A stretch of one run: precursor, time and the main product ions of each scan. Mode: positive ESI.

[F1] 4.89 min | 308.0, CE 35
280.0 (100), 265.9 (57), 245.0 (11), 244.0 (99), 209.1 (8), 208.1 (7), 202.0 (32), 175.1 (8)

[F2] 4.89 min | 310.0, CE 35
282.0 (100), 268.0 (49), 247.1 (7), 246.1 (47), 245.3 (10), 244.1 (28), 240.0 (4), 209.1 (4), 208.1 (4), 204.0 (17), 202.1 (10), 176.9 (5)

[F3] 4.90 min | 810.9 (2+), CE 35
1222.5 (7), 1221.5 (10), 1166.6 (5), 1165.6 (16), 1164.5 (30), 1066.5 (7), 1065.4 (12), 995.5 (4), 994.5 (6), 801.4 (3), 793.4 (18), 789.0 (4), 788.2 (31), 737.0 (82), 736.3 (100), 728.7 (3), 727.9 (4), 723.6 (5), 722.6 (25), 680.5 (43), 679.8 (43), 666.6 (14), 665.8 (9), 439.2 (3), 308.2 (4)

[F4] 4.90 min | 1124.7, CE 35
1106.6 (23), 1105.7 (15), 1096.6 (3), 1066.6 (100), 1065.6 (58), 1038.7 (4), 995.8 (6), 994.6 (5)

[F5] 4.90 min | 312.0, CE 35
284.0 (100), 283.0 (8), 269.9 (57), 249.1 (5), 248.0 (30), 247.1 (11), 246.1 (59), 211.2 (6), 210.1 (5), 206.1 (9), 203.9 (18), 177.0 (6)

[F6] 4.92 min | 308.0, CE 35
280.0 (100), 266.0 (48), 245.2 (12), 244.1 (86), 238.0 (3), 209.1 (7), 208.0 (7), 202.0 (26), 175.1 (7)

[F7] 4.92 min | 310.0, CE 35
282.0 (100), 281.2 (7), 267.9 (55), 247.1 (8), 246.1 (55), 245.2 (13), 244.0 (31), 211.1 (3), 209.1 (7), 208.1 (5), 204.0 (17), 202.1 (10), 177.1 (6)

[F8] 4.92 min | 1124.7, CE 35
1106.6 (26), 1105.6 (22), 1096.7 (4), 1095.6 (4), 1066.6 (100), 1065.7 (93), 1038.6 (4), 1037.7 (3), 995.7 (7), 994.6 (6)

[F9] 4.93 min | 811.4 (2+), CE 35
1222.6 (7), 1221.6 (4), 1166.6 (5), 1165.4 (18), 1164.4 (10), 1066.5 (6), 1065.4 (5), 995.5 (4), 801.9 (3), 794.5 (4), 793.5 (10), 788.9 (7), 788.3 (20), 737.5 (32), 736.7 (100), 723.4 (3), 722.8 (12), 681.0 (11), 680.2 (45), 666.2 (13)

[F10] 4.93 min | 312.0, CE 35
284.1 (100), 283.2 (16), 270.0 (55), 269.2 (4), 249.2 (5), 248.0 (35), 247.1 (18), 246.1 (55), 245.4 (8), 242.0 (3), 211.1 (5), 210.1 (6), 209.0 (3), 206.0 (10), 205.1 (3), 204.1 (18), 177.0 (5)

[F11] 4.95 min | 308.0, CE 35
280.0 (100), 266.0 (54), 245.0 (13), 244.1 (81), 209.2 (8), 208.1 (7), 202.0 (24), 175.1 (9)

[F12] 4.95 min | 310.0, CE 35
282.0 (100), 281.2 (7), 267.9 (55), 247.2 (8), 246.1 (56), 245.2 (11), 244.1 (30), 240.0 (3), 211.2 (3), 209.1 (6), 208.1 (5), 204.1 (21), 202.1 (10), 177.0 (6)

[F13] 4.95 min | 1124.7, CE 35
1106.7 (24), 1105.7 (23), 1096.7 (4), 1095.6 (3), 1066.6 (89), 1065.7 (100), 1038.7 (4), 1037.7 (4), 995.6 (6), 994.6 (7)

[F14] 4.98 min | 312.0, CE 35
284.1 (100), 283.2 (18), 269.9 (65), 249.1 (4), 248.1 (36), 247.1 (16), 246.0 (64), 245.2 (6), 211.2 (7), 210.1 (6), 209.1 (3), 208.1 (3), 206.1 (11), 204.1 (19), 179.1 (4), 177.1 (7)

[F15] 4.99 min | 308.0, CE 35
280.0 (100), 266.0 (58), 245.1 (14), 244.0 (93), 238.1 (5), 209.2 (7), 208.1 (7), 202.0 (26), 175.1 (11)

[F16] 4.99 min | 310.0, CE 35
282.0 (100), 281.1 (3), 268.0 (54), 247.1 (8), 246.1 (55), 245.1 (9), 244.1 (30), 240.0 (4), 211.1 (3), 209.1 (6), 208.1 (5), 204.1 (18), 202.0 (9), 177.0 (6)

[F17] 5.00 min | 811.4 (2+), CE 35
1222.6 (4), 1221.6 (5), 1166.5 (3), 1165.5 (10), 1164.5 (17), 1066.6 (4), 1065.5 (8), 994.5 (4), 801.7 (5), 793.6 (9), 789.0 (4), 788.2 (17), 737.4 (17), 736.6 (100), 727.7 (5), 723.1 (9), 722.4 (7), 681.0 (8), 680.1 (48), 666.1 (13)

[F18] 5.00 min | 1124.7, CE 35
1106.6 (22), 1105.7 (10), 1096.6 (4), 1066.6 (100), 1065.6 (42), 1038.6 (3), 995.6 (5), 994.8 (3)

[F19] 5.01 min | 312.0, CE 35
283.9 (100), 270.0 (49), 269.2 (6), 249.1 (4), 248.1 (27), 247.1 (14), 246.0 (58), 211.2 (7), 210.1 (5), 206.0 (10), 204.0 (16), 179.1 (3), 177.1 (5)

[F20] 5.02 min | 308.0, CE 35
280.1 (100), 265.9 (56), 245.1 (12), 244.0 (95), 238.0 (3), 209.1 (9), 208.1 (9), 202.0 (27), 180.1 (3), 175.1 (9)

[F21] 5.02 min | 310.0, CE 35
282.0 (100), 268.0 (54), 247.1 (8), 246.1 (59), 245.1 (7), 244.1 (27), 209.2 (6), 208.2 (5), 204.1 (18), 202.0 (7), 177.0 (6)

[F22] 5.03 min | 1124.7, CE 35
1106.6 (23), 1105.6 (24), 1096.7 (4), 1095.6 (3), 1066.6 (92), 1065.7 (100), 1038.7 (4), 1037.7 (4), 995.6 (7), 994.6 (8), 863.5 (3)

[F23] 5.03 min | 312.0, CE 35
284.0 (100), 283.2 (15), 269.9 (58), 249.1 (5), 248.0 (29), 247.1 (14), 246.0 (56), 245.0 (4), 211.0 (6), 210.2 (5), 209.2 (4), 208.3 (3), 206.1 (12), 203.9 (21), 179.1 (4), 177.1 (6)

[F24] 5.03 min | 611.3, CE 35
593.2 (5), 592.3 (3), 579.3 (10), 578.3 (28), 450.2 (24), 449.2 (100), 448.2 (48), 437.2 (11), 436.2 (6), 435.4 (3), 399.3 (19), 398.3 (86), 397.3 (46), 369.2 (9), 368.3 (7), 366.3 (9), 365.3 (7), 236.2 (6), 196.2 (7), 195.1 (13)

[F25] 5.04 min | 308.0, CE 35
280.0 (100), 265.9 (55), 245.1 (13), 244.0 (94), 238.0 (3), 209.2 (8), 208.1 (7), 202.0 (29), 180.2 (4), 175.1 (9)

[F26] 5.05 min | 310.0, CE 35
282.0 (100), 267.9 (49), 247.1 (7), 246.0 (52), 245.1 (7), 244.1 (26), 211.1 (3), 209.1 (6), 208.1 (5), 204.0 (18), 202.0 (10), 177.1 (5)

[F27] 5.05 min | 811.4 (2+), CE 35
1222.6 (8), 1221.6 (8), 1166.6 (4), 1165.6 (16), 1164.7 (7), 1066.4 (7), 801.8 (3), 794.6 (4), 793.8 (9), 789.3 (3), 788.5 (25), 737.4 (39), 736.8 (100), 728.4 (5), 727.6 (3), 722.7 (11), 681.0 (14), 680.2 (40), 666.9 (3), 666.2 (15), 308.2 (4)

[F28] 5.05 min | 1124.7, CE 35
1106.6 (25), 1105.6 (22), 1096.6 (4), 1095.6 (3), 1066.6 (97), 1065.7 (100), 1038.7 (4), 1037.7 (3), 995.6 (6), 994.6 (9)

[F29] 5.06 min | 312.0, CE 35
284.0 (100), 283.3 (12), 270.0 (51), 249.1 (4), 248.0 (31), 247.1 (14), 246.1 (64), 211.2 (7), 210.2 (7), 209.2 (4), 208.1 (3), 206.1 (10), 204.0 (21), 179.0 (4), 177.0 (7)

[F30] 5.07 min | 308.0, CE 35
280.1 (100), 266.0 (49), 245.0 (13), 244.0 (91), 209.1 (8), 208.1 (8), 202.0 (29), 175.0 (11)

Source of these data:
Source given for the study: Brassica oleracea var. capitata
Mass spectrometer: LTQ-FT (Thermo Fisher Scientific)
Sample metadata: treatment: 6t compost; tissue: leaf; organism: Brassica oleracea var. capitata
Project: Effect of compost for cabbage metabolites
